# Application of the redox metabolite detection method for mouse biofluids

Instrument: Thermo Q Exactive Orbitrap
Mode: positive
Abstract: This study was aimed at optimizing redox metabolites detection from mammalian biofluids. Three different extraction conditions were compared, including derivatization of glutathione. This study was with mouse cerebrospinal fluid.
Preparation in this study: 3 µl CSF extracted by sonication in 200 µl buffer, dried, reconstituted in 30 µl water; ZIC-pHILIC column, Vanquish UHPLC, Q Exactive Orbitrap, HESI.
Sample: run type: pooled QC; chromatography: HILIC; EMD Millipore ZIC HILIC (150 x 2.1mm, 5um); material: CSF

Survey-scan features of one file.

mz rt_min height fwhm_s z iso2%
498.879 3.23 5.8e4 21 - -
279.206 3.23 4.6e4 24 - -
233.186 3.23 4.4e4 15 - -
588.446 3.23 3.9e4 28 - -
285.200 3.23 3.8e4 35 - -
143.040 3.23 3.0e4 22 - -
251.175 3.25 4.7e4 19 - -
488.889 3.25 4.4e4 16 - -
455.178 3.25 3.5e4 15 - -
138.103 3.25 3.4e4 15 - -
208.191 3.25 3.3e4 9 - -
172.060 3.25 3.1e4 15 - -
221.138 3.25 3.0e4 9 - -
809.740 3.25 2.9e4 18 - -
454.155 3.25 2.7e4 7 - -
738.660 3.25 2.5e4 10 - -
120.065 3.28 1.1e5 16 - -
141.102 3.28 7.0e4 15 - -
910.848 3.30 6.8e4 16 - -
251.070 3.30 3.8e4 37 - -
139.018 3.30 3.6e4 22 - -
165.113 3.30 3.2e4 24 - -
113.964 3.30 2.8e4 19 - -
314.147 3.30 2.6e4 15 - -
291.118 3.33 4.9e4 21 - -
128.071 3.33 4.2e4 13 - -
601.522 3.33 3.8e4 54 - -
246.170 3.33 3.7e4 16 - -
250.093 3.33 3.6e4 12 - -
496.420 3.33 3.0e4 36 - -
144.066 3.33 2.9e4 16 - -
183.149 3.33 2.9e4 15 - -
268.175 3.35 1.0e5 15 - -
360.129 3.35 6.2e4 15 - -
916.832 3.35 6.2e4 13 - -
489.360 3.35 4.7e4 76 - -
289.273 3.35 3.4e4 16 - -
185.056 3.35 3.0e4 22 - -
766.690 3.35 2.8e4 24 - -
178.123 3.38 1.1e5 76 - -
922.840 3.38 6.4e4 12 - -
313.102 3.38 4.9e4 13 - -
246.097 3.38 3.9e4 7 - -
87.092 3.38 3.8e4 7 - -
126.103 3.38 3.1e4 21 - -
315.071 3.40 6.3e4 15 - -
143.081 3.40 5.4e4 15 - -
528.910 3.40 4.8e4 13 - -
234.134 3.40 3.2e4 18 - -
355.116 3.43 4.2e4 51 - -
74.060 3.43 3.2e4 68 - -
247.226 3.43 3.2e4 34 - -
654.566 3.43 3.0e4 7 - -
894.849 3.45 6.9e4 15 - -
116.070 3.45 5.0e4 28 - -
239.127 3.45 3.3e4 89 - -
662.020 3.45 3.3e4 9 - -
795.725 3.45 2.6e4 30 - -
523.955 3.47 6.6e4 18 - -
478.000 3.47 5.0e4 10 - -
353.160 3.47 4.6e4 7 - -
450.966 3.47 4.0e4 13 - -
122.096 3.47 2.9e4 12 - -
97.653 3.47 2.4e4 6 - -
532.015 3.50 1.1e5 15 - -
473.973 3.50 5.5e4 16 - -
171.185 3.50 5.1e4 47 - -
248.123 3.50 5.1e4 16 - -
291.252 3.50 3.4e4 73 - -
440.943 3.52 1.1e5 15 - -
299.095 3.52 6.5e4 13 - -
288.119 3.52 5.0e4 13 - -
425.287 3.52 4.9e4 21 - -
232.081 3.52 4.1e4 27 - -
122.043 3.52 3.6e4 18 - -
249.206 3.52 3.2e4 10 - -
221.138 3.52 2.9e4 13 - -
449.348 3.52 2.6e4 10 - -
143.107 3.52 2.6e4 10 - -
343.130 3.55 5.0e4 9 - -
260.076 3.55 4.8e4 18 - -
111.493 3.55 4.1e4 24 - -
326.125 3.57 8.1e4 10 - -
445.727 3.57 3.3e4 13 - -
187.108 3.57 3.2e4 12 - -
115.075 3.57 3.2e4 41 - -
207.074 3.57 3.0e4 10 - -
428.951 3.60 6.7e4 22 - -
446.019 3.60 6.3e4 16 - -
185.083 3.60 6.0e4 7 - -
203.066 3.60 5.9e4 19 - -
347.060 3.60 5.7e4 19 - -
364.087 3.60 4.9e4 12 - -
226.159 3.60 4.9e4 175 - -
203.183 3.60 4.7e4 32 - -
87.092 3.60 4.1e4 7 - -
241.059 3.60 4.1e4 15 - -
665.465 3.60 3.6e4 26 - -
841.947 3.60 3.6e4 18 - -
115.123 3.60 3.4e4 27 - -
275.163 3.60 2.8e4 9 - -
208.081 3.62 8.2e4 16 - -
281.185 3.62 6.4e4 94 - -
221.074 3.62 4.4e4 34 - -
412.936 3.62 4.3e4 24 - -
137.071 3.62 4.2e4 13 - -
157.061 3.62 3.0e4 21 - -
172.097 3.62 2.9e4 23 - -
111.055 3.62 2.7e4 35 - -
286.103 3.65 6.6e4 18 - -
214.071 3.65 5.0e4 21 - -
496.938 3.65 4.2e4 18 - -
101.071 3.65 3.6e4 13 - -
226.097 3.65 3.5e4 72 - -
459.974 3.65 3.3e4 35 - -
154.061 3.67 9.5e4 16 - -
211.088 3.67 3.1e4 13 - -
169.122 3.67 3.0e4 50 - -
270.060 3.67 2.5e4 15 - -
169.061 3.70 7.2e4 22 - -
400.349 3.70 3.0e4 9 - -
251.070 3.70 2.9e4 57 - -
183.102 3.70 2.9e4 43 - -
760.218 3.70 2.8e4 21 - -
143.107 3.70 2.7e4 31 - -
74.113 3.70 2.4e4 9 - -
496.420 3.70 2.3e4 13 - -
186.089 3.72 5.4e4 16 - -
120.068 3.72 5.2e4 12 - -
220.182 3.72 3.3e4 53 - -
425.363 3.72 2.9e4 23 - -
126.055 3.74 4.0e4 7 - -
359.108 3.77 4.8e4 25 - -
99.055 3.77 3.3e4 25 - -
410.187 3.77 3.1e4 31 - -
168.065 3.77 3.0e4 25 - -
275.164 3.77 2.9e4 35 - -
131.034 3.77 2.4e4 13 - -
435.337 3.77 2.4e4 10 - -
109.076 3.79 5.1e4 21 - -
114.068 3.79 3.6e4 13 - -
535.265 3.79 3.1e4 28 - -
153.127 3.79 3.1e4 22 - -
189.122 3.79 3.0e4 21 - -
173.119 3.79 2.6e4 10 - -
126.103 3.79 2.3e4 13 - -
203.103 3.82 5.2e4 19 - -
289.273 3.82 2.9e4 9 - -
236.113 3.82 2.6e4 26 - -
174.076 3.84 3.6e4 16 - -
177.055 3.87 2.9e4 42 - -
185.153 3.87 2.8e4 28 - -
81.045 3.87 2.7e4 37 - -
151.086 3.89 4.5e4 32 - -
172.141 3.89 3.2e4 59 - -
122.060 3.89 3.1e4 10 - -
413.960 3.91 6.3e4 20 - -
372.319 3.91 2.7e4 13 - -
173.153 3.91 2.4e4 19 - -
178.131 3.91 2.0e4 10 - -
182.165 3.94 2.5e4 10 - -
128.071 3.94 2.0e4 18 - -
150.076 3.96 5.6e4 31 - -
159.100 3.96 2.8e4 22 - -
109.101 3.96 2.6e4 25 - -
277.237 3.96 1.9e4 9 - -
414.051 3.99 1.1e5 25 - -
379.971 3.99 9.8e4 26 - -
171.076 3.99 9.4e4 23 - -
413.944 3.99 6.6e4 16 - -
813.973 3.99 5.4e4 26 - -
415.097 3.99 4.1e4 34 - -
141.066 3.99 3.0e4 22 - -
138.055 3.99 2.1e4 7 - -
293.195 3.99 2.1e4 6 - -
90.107 3.99 2.0e4 13 - -
265.062 4.01 3.8e4 21 - -
258.073 4.01 3.4e4 25 - -
227.200 4.01 2.4e4 18 - -
74.079 4.01 2.3e4 25 - -
90.658 4.01 1.8e4 18 - -
414.235 4.04 6.1e4 18 - -
378.102 4.04 3.9e4 18 - -
125.096 4.04 3.0e4 18 - -
262.165 4.04 2.5e4 34 - -
156.102 4.04 2.4e4 21 - -
165.091 4.04 2.2e4 10 - -
308.097 4.04 2.1e4 16 - -
213.087 4.06 1.1e5 34 - -
413.786 4.06 5.9e4 9 - -
445.035 4.06 3.9e4 22 - -
489.361 4.06 3.2e4 16 - -
337.143 4.06 3.1e4 25 - -
293.174 4.06 3.1e4 23 - -
493.979 4.06 2.7e4 25 - -
139.075 4.06 2.5e4 16 - -
103.500 4.09 7.0e4 32 - -
89.997 4.09 6.8e4 25 - -
869.942 4.09 5.1e4 38 - -
89.995 4.09 5.0e4 26 - -
